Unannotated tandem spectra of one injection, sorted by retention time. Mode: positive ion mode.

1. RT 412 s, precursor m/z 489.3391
m/z;Abund [%]
164.9252;13
272.9404;15
367.1648;14
375.1803;16
383.1535;20
401.1647;20
419.1740;18
427.2576;15
437.1839;41
489.3373;100

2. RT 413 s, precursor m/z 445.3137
m/z;Abund [%]
117.9947;11
140.0410;11
215.0262;10
281.1588;13
346.9437;11
347.6695;13
394.2130;11
415.2141;11
437.1965;16
445.3110;100

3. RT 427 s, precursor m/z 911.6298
m/z;Abund [%]
135.0059;13
140.0692;17
176.1087;13
184.0792;20
361.2957;15
486.2972;14
491.1707;14
759.1065;14
841.9125;14
911.6266;100

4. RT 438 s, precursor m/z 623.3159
m/z;Abund [%]
111.0435;17
163.0794;14
184.0730;100
184.1223;15
185.0756;36
283.0172;22
427.3106;17
443.2705;18
566.2954;14
623.3191;30

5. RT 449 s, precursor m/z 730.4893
m/z;Abund [%]
87.0472;11
134.9273;13
184.0732;100
197.1239;12
241.1026;14
333.7418;14
506.3753;11
590.5617;13
598.9533;11
632.2817;11

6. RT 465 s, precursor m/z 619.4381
m/z;Abund [%]
79.0552;16
164.9174;13
275.1054;12
322.2412;15
395.3148;13
556.3631;12
616.1857;13
617.1753;24
617.3754;12
619.4370;100

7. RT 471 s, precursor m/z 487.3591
m/z;Abund [%]
95.0847;7
127.0116;7
142.9396;5
176.0376;5
184.0803;6
220.8926;5
227.0356;7
313.1630;6
326.1415;6
487.3582;100

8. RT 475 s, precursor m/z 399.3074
m/z;Abund [%]
93.0718;15
111.0458;15
118.0768;14
135.0013;12
136.9345;17
300.9581;12
359.2321;13
379.3115;13
397.2818;12
399.3069;100

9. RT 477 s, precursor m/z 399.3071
m/z;Abund [%]
107.0870;11
117.8523;8
151.1492;12
168.0080;8
296.2967;8
324.2132;9
368.2703;9
378.7001;8
383.2941;9
399.3076;100

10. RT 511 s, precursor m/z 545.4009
m/z;Abund [%]
97.9969;14
163.1509;13
181.0124;12
201.0764;15
343.1480;12
375.2578;13
420.3586;13
436.4120;15
542.8312;14
545.4022;100

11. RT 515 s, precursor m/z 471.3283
m/z;Abund [%]
117.0916;11
158.0245;13
164.9327;11
184.0738;11
229.9953;15
328.1476;11
333.2482;16
428.3304;11
469.3170;13
471.3307;100

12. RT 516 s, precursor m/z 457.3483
m/z;Abund [%]
184.0817;11
201.0815;9
203.1728;12
233.2230;10
244.0561;11
344.2306;13
398.3834;8
399.1178;10
426.2057;10
457.3469;100

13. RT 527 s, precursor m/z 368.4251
m/z;Abund [%]
126.0903;14
140.9647;13
183.2065;15
184.0710;14
267.0351;13
323.2832;12
324.3246;56
325.3298;20
325.3390;29
368.4235;100

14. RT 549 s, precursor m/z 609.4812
m/z;Abund [%]
121.1047;13
133.0840;15
137.1297;12
241.1364;14
283.2556;11
327.2269;100
328.2318;50
330.9692;12
529.4103;13
607.5359;12

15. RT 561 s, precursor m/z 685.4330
m/z;Abund [%]
117.0981;12
186.0832;12
190.0769;11
226.9517;13
229.0648;13
233.1687;11
486.7095;12
647.3968;12
683.5560;11
685.4354;100

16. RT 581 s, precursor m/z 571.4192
m/z;Abund [%]
87.0419;10
187.0991;13
282.8152;9
375.1887;10
391.1807;12
405.2544;17
531.3544;10
553.3584;10
569.3892;10
571.4170;100

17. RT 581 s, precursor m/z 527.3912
m/z;Abund [%]
132.1003;12
181.0018;15
184.8869;18
184.9059;12
197.0799;12
300.9794;13
336.8951;13
365.1191;16
452.3351;12
527.3962;100

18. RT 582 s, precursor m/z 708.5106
m/z;Abund [%]
184.0770;18
439.2087;13
495.2663;70
496.2729;22
551.3285;100
607.3909;86
608.3931;53
663.4548;97
664.4584;41
665.4599;16

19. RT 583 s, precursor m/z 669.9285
m/z;Abund [%]
145.0856;32
200.1205;30
201.1299;20
203.1290;23
229.1468;37
235.1553;17
261.1762;18
489.0943;21
653.4591;20
669.9323;100

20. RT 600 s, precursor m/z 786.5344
m/z;Abund [%]
108.0869;17
124.0880;23
137.1159;17
182.8245;18
184.0725;100
185.0766;21
302.2109;18
378.2743;15
783.5821;15
784.5583;19

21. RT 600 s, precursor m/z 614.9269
m/z;Abund [%]
116.0742;65
157.1227;100
215.1660;66
235.1549;73
333.1248;70
351.2528;64
377.2003;66
413.2841;64
594.7235;62
611.8755;65

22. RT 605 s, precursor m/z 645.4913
m/z;Abund [%]
81.0722;10
113.0637;11
118.0941;12
264.2632;10
284.8073;10
291.2200;10
426.2107;10
446.9223;10
624.4196;10
645.4927;100

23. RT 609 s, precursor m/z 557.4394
m/z;Abund [%]
87.0553;10
101.9699;8
173.0463;8
284.8171;11
287.0558;10
307.1067;9
312.3507;11
315.1958;9
325.9547;8
557.4355;100

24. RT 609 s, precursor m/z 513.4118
m/z;Abund [%]
102.0944;9
167.0585;9
261.0977;12
318.8023;12
319.7969;12
334.2214;10
336.7993;9
382.8153;9
433.9770;11
513.4109;100

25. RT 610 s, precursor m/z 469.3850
m/z;Abund [%]
97.1054;13
115.9673;10
172.0124;10
182.8945;10
223.1199;9
227.1794;10
300.2102;13
357.1028;10
405.9702;10
469.3874;100

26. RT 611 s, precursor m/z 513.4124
m/z;Abund [%]
181.9548;7
184.8869;8
221.9220;7
284.8340;7
310.0680;9
318.7899;10
426.7916;8
471.7864;8
511.3667;7
513.4131;100

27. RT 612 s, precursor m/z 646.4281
m/z;Abund [%]
117.0917;22
157.1203;32
177.1108;22
206.1421;37
216.1617;23
257.1366;22
273.2046;23
566.9728;22
630.6307;24
646.4290;100

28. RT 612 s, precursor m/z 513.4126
m/z;Abund [%]
89.0563;13
115.9609;11
237.2234;12
242.1411;11
257.2769;11
307.8110;14
353.8535;13
485.4125;11
493.4735;11
513.4160;100

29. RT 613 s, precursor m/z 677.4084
m/z;Abund [%]
108.0850;17
117.0853;14
118.0595;14
155.0897;15
186.1212;16
200.1218;18
215.1487;15
385.1645;14
607.3961;14
677.4049;100

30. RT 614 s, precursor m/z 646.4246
m/z;Abund [%]
158.1367;13
177.1171;12
264.2637;17
282.2761;13
293.1973;14
304.9641;13
411.2776;13
488.3264;15
644.4608;27
646.4240;100

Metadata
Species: Mus musculus
Mass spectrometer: maXis
Study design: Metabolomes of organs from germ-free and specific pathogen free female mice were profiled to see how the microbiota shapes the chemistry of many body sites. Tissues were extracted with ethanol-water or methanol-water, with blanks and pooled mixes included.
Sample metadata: method: extraction ethanol-water (9:1); C18 positive ESI; sex: female; extract: ethanol-water (9:1); genotype: germ free; health: healthy
Study: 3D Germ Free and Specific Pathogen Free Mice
